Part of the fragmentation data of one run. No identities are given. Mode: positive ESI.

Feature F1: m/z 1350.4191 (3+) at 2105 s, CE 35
<peaks>
489.1151   0.03
652.0732   0.08
764.9713   0.06
1064.0940   0.02
1078.2236   0.02
1132.9467   0.05
1198.9346   0.03
1403.0602   0.06
1403.9041   0.03
1476.5823   0.15
1477.2540   0.07
1641.6440   0.06
1642.4373   1.00
1698.8329   0.05
</peaks>

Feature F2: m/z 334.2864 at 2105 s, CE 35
<peaks>
268.3317   0.03
270.2565   0.09
296.3084   0.06
298.3008   0.29
314.2325   0.08
316.1305   1.00
</peaks>

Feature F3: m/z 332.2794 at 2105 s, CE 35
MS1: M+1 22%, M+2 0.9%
<peaks>
251.2511   0.04
268.3384   0.13
296.3010   0.35
314.2114   1.00
</peaks>

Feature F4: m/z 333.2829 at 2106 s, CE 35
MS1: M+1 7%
<peaks>
268.1889   0.09
269.2457   0.16
296.3639   0.18
297.2762   0.37
314.2334   0.39
315.2868   1.00
</peaks>

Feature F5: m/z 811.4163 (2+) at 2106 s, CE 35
<peaks>
666.0789   0.16
680.1354   0.83
681.0869   0.13
722.6444   0.21
727.8636   0.09
736.3248   0.91
737.0213   1.00
788.1130   0.28
793.1155   0.11
802.0064   0.08
1065.5028   0.14
1164.5168   0.26
1165.5872   0.17
1221.6018   0.11
</peaks>

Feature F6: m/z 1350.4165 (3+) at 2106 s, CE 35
<peaks>
489.0802   0.04
652.1120   0.10
765.1320   0.07
1095.0896   0.07
1132.7744   0.05
1403.1169   0.05
1476.5475   0.14
1477.3560   0.05
1550.1980   0.06
1633.4142   0.04
1642.2826   1.00
1642.9569   0.22
1643.6887   0.04
1698.9818   0.14
</peaks>

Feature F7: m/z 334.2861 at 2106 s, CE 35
<peaks>
268.1681   0.03
269.2585   0.03
270.2383   0.10
296.3176   0.06
298.2889   0.30
314.3063   0.07
316.1977   1.00
</peaks>

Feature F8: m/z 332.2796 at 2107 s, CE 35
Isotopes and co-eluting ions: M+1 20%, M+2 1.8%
<peaks>
251.2380   0.03
268.2444   0.14
296.2130   0.37
314.1953   1.00
</peaks>

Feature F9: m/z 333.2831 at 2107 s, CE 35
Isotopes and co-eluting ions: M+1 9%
<peaks>
252.3019   0.03
268.1581   0.06
269.1981   0.14
296.2605   0.10
297.2646   0.42
314.3150   0.37
315.2360   1.00
</peaks>

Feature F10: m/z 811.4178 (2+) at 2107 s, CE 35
<peaks>
665.7756   0.07
666.6744   0.09
680.0723   0.48
680.9938   0.10
722.3998   0.08
723.0721   0.08
736.6013   1.00
737.4820   0.22
788.1595   0.19
793.3081   0.06
1065.4358   0.06
1164.5493   0.14
1165.5531   0.11
1221.5247   0.06
</peaks>

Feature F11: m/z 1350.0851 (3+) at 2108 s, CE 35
<peaks>
1308.3831   1.00
1642.6108   0.12
1855.5758   0.05
</peaks>

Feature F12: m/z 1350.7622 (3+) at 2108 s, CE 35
<peaks>
489.0858   0.06
652.0767   0.14
765.1243   0.09
1095.5858   0.07
1133.1423   0.07
1199.1018   0.08
1403.0591   0.07
1476.6425   0.24
1477.5068   0.05
1633.4874   0.04
1642.2479   1.00
1642.9000   0.76
1643.6219   0.05
1699.2394   0.16
</peaks>

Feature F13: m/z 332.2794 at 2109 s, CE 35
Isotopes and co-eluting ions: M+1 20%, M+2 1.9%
<peaks>
251.3152   0.04
268.1893   0.15
296.3517   0.38
314.1994   1.00
</peaks>

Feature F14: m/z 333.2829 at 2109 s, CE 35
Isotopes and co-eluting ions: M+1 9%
<peaks>
252.2661   0.03
268.3251   0.04
269.2921   0.14
296.2511   0.06
297.2589   0.39
314.2405   0.19
315.2054   1.00
</peaks>

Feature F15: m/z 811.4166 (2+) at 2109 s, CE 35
<peaks>
666.0537   0.14
680.1128   0.52
681.1026   0.08
722.6464   0.11
736.6091   1.00
737.5821   0.18
787.8411   0.09
788.6204   0.10
793.2769   0.09
802.0056   0.07
1065.5389   0.08
1164.5134   0.17
1165.5693   0.11
1221.5137   0.08
</peaks>

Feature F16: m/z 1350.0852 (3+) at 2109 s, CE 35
<peaks>
488.9778   0.04
652.1328   0.09
653.1676   0.03
765.1121   0.05
1133.1257   0.05
1402.9015   0.04
1403.6158   0.04
1476.2427   0.04
1477.0221   0.17
1641.7765   0.11
1642.5380   1.00
1643.5251   0.03
1698.7472   0.06
1699.4930   0.05
</peaks>

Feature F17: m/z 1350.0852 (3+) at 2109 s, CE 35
<peaks>
392.3622   0.38
1331.8964   0.77
1641.7258   1.00
</peaks>

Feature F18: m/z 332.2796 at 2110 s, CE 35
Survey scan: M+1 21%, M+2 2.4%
<peaks>
251.1904   0.05
268.1558   0.17
296.2493   0.37
314.2052   1.00
</peaks>

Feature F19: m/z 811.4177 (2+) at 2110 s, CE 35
<peaks>
666.0273   0.14
679.7997   0.31
680.5505   0.31
722.6667   0.14
736.5529   1.00
737.4741   0.20
788.1188   0.20
788.9535   0.05
793.0743   0.07
1065.5497   0.08
1066.4480   0.05
1164.4906   0.19
1165.5803   0.11
1221.5693   0.06
</peaks>

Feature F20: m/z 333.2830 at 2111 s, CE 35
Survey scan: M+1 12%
<peaks>
252.1871   0.04
268.2520   0.03
269.3084   0.15
297.2826   0.35
314.3115   0.15
315.2246   1.00
</peaks>

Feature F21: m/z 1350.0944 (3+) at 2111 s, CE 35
<peaks>
489.1396   0.02
652.1498   0.07
765.1588   0.08
1078.4432   0.02
1132.7729   0.06
1198.8627   0.03
1403.5358   0.03
1476.3198   0.11
1477.0028   0.16
1641.7944   0.14
1642.4542   1.00
1643.6083   0.03
1698.8137   0.09
1780.4524   0.03
</peaks>

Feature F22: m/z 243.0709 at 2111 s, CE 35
<peaks>
76.9888   0.05
88.0550   0.13
149.0067   0.06
168.9958   0.14
187.0129   0.11
197.2429   0.08
201.8903   0.86
211.0776   0.06
221.2816   0.06
225.1192   1.00
227.1564   0.18
234.1897   0.10
235.0823   0.53
235.7406   0.28
</peaks>

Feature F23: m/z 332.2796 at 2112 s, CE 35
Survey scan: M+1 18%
<peaks>
267.7178   0.02
296.1973   0.29
314.2026   1.00
</peaks>

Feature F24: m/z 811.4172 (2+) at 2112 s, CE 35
<peaks>
666.1136   0.20
679.7980   0.44
680.4377   0.38
681.0511   0.13
722.6379   0.23
736.3189   0.98
737.0633   1.00
788.1113   0.34
793.0998   0.14
801.7530   0.13
1065.4382   0.14
1164.5071   0.28
1165.5535   0.18
1221.5505   0.12
</peaks>

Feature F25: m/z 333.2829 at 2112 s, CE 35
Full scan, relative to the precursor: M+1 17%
<peaks>
268.2864   0.03
269.2654   0.13
287.2274   0.03
296.2720   0.02
297.3526   0.42
314.3392   0.12
315.2122   1.00
</peaks>

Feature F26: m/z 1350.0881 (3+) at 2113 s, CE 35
<peaks>
489.0976   0.06
652.0902   0.12
765.2486   0.07
1064.0804   0.07
1077.8459   0.06
1132.9286   0.06
1403.6288   0.06
1476.7889   0.36
1550.4517   0.06
1594.0795   0.06
1641.9747   0.61
1642.6049   1.00
1698.8478   0.09
1699.5771   0.07
</peaks>

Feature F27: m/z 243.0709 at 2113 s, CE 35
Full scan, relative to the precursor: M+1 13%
<peaks>
77.0173   0.09
115.0739   0.08
169.2012   0.05
173.0559   0.06
199.1968   0.10
202.0347   0.75
207.0498   0.09
211.9908   0.08
214.9678   0.09
222.0487   0.61
225.1384   1.00
227.1733   0.25
234.9680   0.86
236.2588   0.05
</peaks>

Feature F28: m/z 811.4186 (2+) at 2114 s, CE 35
<peaks>
666.1136   0.20
679.7908   0.38
680.5613   0.52
722.6903   0.20
736.2794   1.00
737.0894   0.99
788.0890   0.30
789.0640   0.10
793.5839   0.13
801.7375   0.10
1065.4773   0.12
1164.5632   0.28
1165.5824   0.16
1221.5732   0.11
</peaks>

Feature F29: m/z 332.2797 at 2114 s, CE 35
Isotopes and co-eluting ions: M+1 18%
<peaks>
251.2229   0.03
268.2345   0.12
296.3384   0.29
314.2004   1.00
</peaks>

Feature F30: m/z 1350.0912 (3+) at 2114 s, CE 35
<peaks>
489.0693   0.07
652.0681   0.16
653.0457   0.04
765.1873   0.10
1095.3387   0.08
1132.9146   0.08
1198.9094   0.05
1403.1659   0.07
1476.2242   0.06
1476.9889   0.33
1642.1687   1.00
1642.8627   0.94
1698.8341   0.07
1699.4894   0.08
</peaks>

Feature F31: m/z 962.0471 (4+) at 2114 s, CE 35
<peaks>
359.9661   0.13
572.1625   0.18
817.2570   0.12
846.3372   0.17
879.3423   0.55
916.9565   0.26
1003.6771   0.33
1037.4258   0.26
1085.7251   0.17
1091.6527   1.00
1118.9431   0.12
1124.6566   0.52
1162.3347   0.21
1209.3094   0.12
</peaks>

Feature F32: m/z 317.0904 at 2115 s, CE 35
<peaks>
226.9181   0.02
242.2391   0.47
257.0802   0.02
261.0826   0.05
262.2317   0.04
270.8448   0.07
273.2687   0.04
274.1246   0.02
280.3118   0.37
296.2206   0.02
298.2253   1.00
299.2900   0.16
</peaks>

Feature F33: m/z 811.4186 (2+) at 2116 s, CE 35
<peaks>
665.8358   0.08
666.5361   0.07
680.0456   0.47
681.0007   0.10
722.6572   0.13
736.5837   1.00
737.5766   0.18
787.8974   0.10
788.5508   0.14
793.1439   0.06
1065.4946   0.08
1164.5449   0.18
1165.5372   0.11
1221.5352   0.09
</peaks>

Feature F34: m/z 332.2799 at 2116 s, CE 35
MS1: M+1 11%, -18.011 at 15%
<peaks>
251.2871   0.04
268.2629   0.12
296.2780   0.32
314.1841   1.00
</peaks>

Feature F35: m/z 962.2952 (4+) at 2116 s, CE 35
<peaks>
473.1352   0.13
572.1304   0.16
817.3432   0.13
846.4778   0.18
879.4661   0.37
917.0977   0.38
1003.6686   0.19
1037.4993   0.26
1086.0364   0.18
1091.8438   1.00
1096.1909   0.13
1118.6229   0.12
1124.7679   0.64
1162.6592   0.15
</peaks>

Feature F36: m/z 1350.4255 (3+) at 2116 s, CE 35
<peaks>
489.2915   0.02
652.0656   0.13
765.1601   0.04
1095.4425   0.03
1132.8352   0.08
1199.1765   0.02
1252.2474   0.02
1403.0277   0.06
1476.5881   0.19
1641.7467   0.16
1642.4580   1.00
1643.6334   0.02
1698.8894   0.12
</peaks>

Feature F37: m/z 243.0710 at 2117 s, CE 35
<peaks>
77.0402   0.09
102.0100   0.10
115.0100   0.13
169.0228   0.07
197.1349   0.15
201.8759   0.87
205.7829   0.06
212.8130   0.06
215.1100   0.06
219.8168   0.13
221.1810   0.06
222.0776   0.15
225.0831   1.00
235.2236   0.79
</peaks>

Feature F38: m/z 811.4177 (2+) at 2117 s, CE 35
<peaks>
665.8762   0.06
666.5672   0.09
680.0090   0.44
680.9437   0.13
722.6091   0.16
736.5694   1.00
737.5380   0.22
788.1201   0.23
794.0162   0.06
801.7396   0.08
1065.4736   0.08
1164.5281   0.16
1165.5542   0.11
1221.4730   0.06
</peaks>

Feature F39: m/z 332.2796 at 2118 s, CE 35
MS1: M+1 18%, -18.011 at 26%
<peaks>
251.3486   0.04
268.3149   0.14
296.2826   0.30
314.2297   1.00
</peaks>

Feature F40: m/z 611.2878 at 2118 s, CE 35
<peaks>
195.0664   0.16
366.2290   0.15
369.2617   0.10
397.2611   0.45
398.2610   0.95
399.2853   0.22
436.3645   0.09
437.2165   0.13
448.1868   0.45
449.2300   1.00
450.1803   0.26
578.3106   0.32
579.2600   0.13
593.1395   0.10
</peaks>

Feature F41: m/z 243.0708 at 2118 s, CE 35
<peaks>
77.0602   0.09
88.0786   0.07
95.0829   0.10
169.1702   0.05
173.0181   0.12
197.1054   0.05
202.0755   0.73
207.0428   0.13
222.1314   0.28
225.1007   1.00
227.0245   0.18
234.1688   0.32
235.1684   0.83
235.9064   0.13
</peaks>

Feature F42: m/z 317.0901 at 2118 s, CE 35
<peaks>
242.2627   0.32
251.2877   0.02
253.0531   0.02
260.9917   0.08
262.2246   0.07
271.3193   0.03
273.0056   0.03
273.9893   0.03
281.2775   0.07
298.2821   1.00
299.3312   0.08
</peaks>

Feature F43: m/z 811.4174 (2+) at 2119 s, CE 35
<peaks>
666.0572   0.17
679.7966   0.43
680.5790   0.45
722.6485   0.23
736.3425   0.81
737.0147   1.00
788.1766   0.30
793.5565   0.10
801.7736   0.16
994.5005   0.08
1065.5024   0.11
1164.5671   0.22
1165.5900   0.14
1222.4119   0.08
</peaks>

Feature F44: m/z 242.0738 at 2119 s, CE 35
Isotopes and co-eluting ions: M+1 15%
<peaks>
144.1456   0.19
167.9611   0.15
169.1797   0.17
173.9523   0.12
178.1301   0.22
194.9869   0.11
196.1286   0.20
200.9825   0.31
204.0380   0.52
205.9618   0.28
221.1777   0.47
224.2048   1.00
233.1926   0.14
234.0307   0.34
</peaks>

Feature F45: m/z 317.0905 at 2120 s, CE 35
<peaks>
212.1933   0.05
254.2443   0.03
261.0627   0.05
262.2946   0.07
271.2115   0.03
273.2261   0.02
280.1903   0.33
281.2711   0.05
298.2852   1.00
299.3181   0.07
302.8201   0.03
</peaks>

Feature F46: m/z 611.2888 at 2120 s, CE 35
<peaks>
195.0815   0.13
365.2535   0.07
366.2411   0.11
368.2427   0.07
369.2941   0.12
397.2803   0.41
398.2886   1.00
399.3712   0.11
437.1920   0.13
448.2734   0.48
449.2610   0.95
450.2051   0.18
578.2311   0.34
579.3024   0.07
</peaks>

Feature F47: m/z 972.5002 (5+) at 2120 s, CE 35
<peaks>
595.4394   0.46
601.5715   0.41
639.1248   0.47
901.7587   0.38
949.2687   0.39
1112.9424   0.43
1132.3519   0.76
1167.4674   0.49
1168.2871   0.59
1295.9432   0.73
1296.8177   1.00
1369.8224   0.90
1462.5413   0.39
1463.3293   0.86
</peaks>

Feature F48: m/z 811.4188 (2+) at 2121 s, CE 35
<peaks>
665.8314   0.13
666.5146   0.12
680.0850   0.73
680.9136   0.16
722.4306   0.10
723.0660   0.15
736.3362   0.83
737.0592   1.00
788.1248   0.26
793.6218   0.11
1065.4320   0.10
1164.5691   0.27
1165.5535   0.16
1221.5479   0.09
</peaks>

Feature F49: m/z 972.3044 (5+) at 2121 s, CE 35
<peaks>
595.5062   0.37
639.2342   0.48
949.2534   0.36
1112.8319   0.53
1131.9297   0.35
1132.6733   0.62
1168.4222   0.47
1295.9821   0.68
1296.8446   1.00
1297.8383   0.32
1369.9225   0.71
1462.8229   0.62
1463.6241   0.31
1464.4177   0.30
</peaks>

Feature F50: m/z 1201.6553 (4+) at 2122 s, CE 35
<peaks>
1022.1251   0.52
1050.2917   0.25
1145.5385   0.51
1156.1523   0.42
1166.6772   0.19
1178.3274   1.00
1187.7634   0.37
1220.1241   0.26
1255.1311   0.42
1283.5344   0.23
1325.8652   0.22
1349.3539   0.35
1459.0138   0.33
1784.2330   0.34
</peaks>

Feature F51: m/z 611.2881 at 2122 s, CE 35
<peaks>
195.0258   0.13
366.2137   0.12
369.1964   0.09
397.2201   0.40
398.2033   0.97
399.2939   0.17
436.2791   0.07
437.1530   0.13
448.2136   0.42
449.2091   1.00
450.3041   0.16
578.2490   0.30
579.2703   0.08
593.2722   0.07
</peaks>

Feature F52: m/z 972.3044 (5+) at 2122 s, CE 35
<peaks>
595.4838   0.57
639.0600   0.65
707.2657   0.41
753.0247   0.34
1112.7424   0.38
1132.3204   1.00
1167.4434   0.63
1168.3430   0.44
1295.9767   0.90
1296.8209   0.77
1369.5966   0.82
1370.4653   0.56
1462.5177   0.77
1463.2660   0.69
</peaks>

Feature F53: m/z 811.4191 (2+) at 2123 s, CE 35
<peaks>
666.1555   0.22
680.0945   0.79
681.0405   0.15
722.6439   0.22
727.7042   0.10
736.2665   0.90
737.0201   1.00
788.1299   0.31
789.0989   0.08
793.3831   0.16
1065.4792   0.11
1164.5325   0.22
1165.4673   0.17
1221.4945   0.08
</peaks>

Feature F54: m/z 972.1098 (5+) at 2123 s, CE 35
<peaks>
595.4490   0.47
601.5375   0.29
639.2232   0.51
707.2311   0.29
901.6672   0.29
1108.4138   0.39
1112.8019   0.42
1132.1571   0.62
1167.8789   0.50
1296.4347   1.00
1297.2697   0.42
1370.0455   0.58
1462.4484   0.28
1463.2576   0.59
</peaks>

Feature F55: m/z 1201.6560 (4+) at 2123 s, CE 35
<peaks>
735.6058   1.00
974.3693   0.56
1102.5890   0.81
1125.0659   0.75
1153.4758   0.83
1170.1172   0.98
1183.1505   0.56
1242.2151   0.74
1249.1936   0.89
1294.5999   0.58
1475.0294   0.79
1748.4781   0.98
1830.9900   0.92
1882.4304   0.68
</peaks>

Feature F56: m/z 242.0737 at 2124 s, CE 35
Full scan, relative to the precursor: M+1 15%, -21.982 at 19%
<peaks>
102.0712   0.06
137.9689   0.07
168.0926   0.17
201.0338   0.34
204.0259   0.37
206.1038   0.21
210.0868   0.09
212.0775   0.15
214.0856   0.12
220.8742   0.11
224.0958   1.00
225.1668   0.59
233.0943   0.08
234.2422   0.13
</peaks>

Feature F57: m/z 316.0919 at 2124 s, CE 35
<peaks>
212.2206   0.12
238.9513   0.05
241.8083   0.09
261.0695   0.28
272.1139   0.08
273.1957   0.08
274.9740   0.19
278.9564   0.06
280.1792   0.21
280.8209   0.05
297.2512   0.67
298.3011   1.00
301.1170   0.21
307.0122   0.07
</peaks>

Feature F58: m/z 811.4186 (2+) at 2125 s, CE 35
<peaks>
666.0779   0.20
679.8183   0.46
680.5187   0.45
722.6627   0.19
736.3486   0.88
737.0004   1.00
788.0696   0.28
793.1663   0.13
801.8129   0.12
1065.4564   0.12
1164.5699   0.24
1165.5205   0.16
1221.5587   0.10
1222.5709   0.09
</peaks>

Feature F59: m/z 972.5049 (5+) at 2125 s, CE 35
<peaks>
595.5195   0.46
639.3458   0.44
707.0071   0.42
1112.8878   0.59
1131.8323   0.51
1132.7397   0.68
1167.5543   0.39
1168.2346   0.52
1296.1036   0.94
1296.8427   1.00
1369.6777   0.56
1370.3789   0.83
1462.6277   0.85
1463.4359   0.73
</peaks>

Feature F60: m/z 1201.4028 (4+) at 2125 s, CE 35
<peaks>
483.1075   0.44
752.9221   0.30
972.1630   0.36
1023.1146   0.70
1128.9517   0.30
1160.2378   0.39
1179.0339   0.41
1237.6921   0.40
1239.6353   0.94
1249.5804   0.61
1349.6779   0.44
1387.2655   1.00
1467.0399   0.34
1576.9269   0.30
</peaks>

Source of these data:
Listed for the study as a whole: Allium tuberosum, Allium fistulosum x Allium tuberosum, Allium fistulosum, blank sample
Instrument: LTQ-FT (Thermo Fisher Scientific)
Run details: tissue: leaf; cultivar: Nakamidori; organism: Allium fistulosum x Allium tuberosum
Project: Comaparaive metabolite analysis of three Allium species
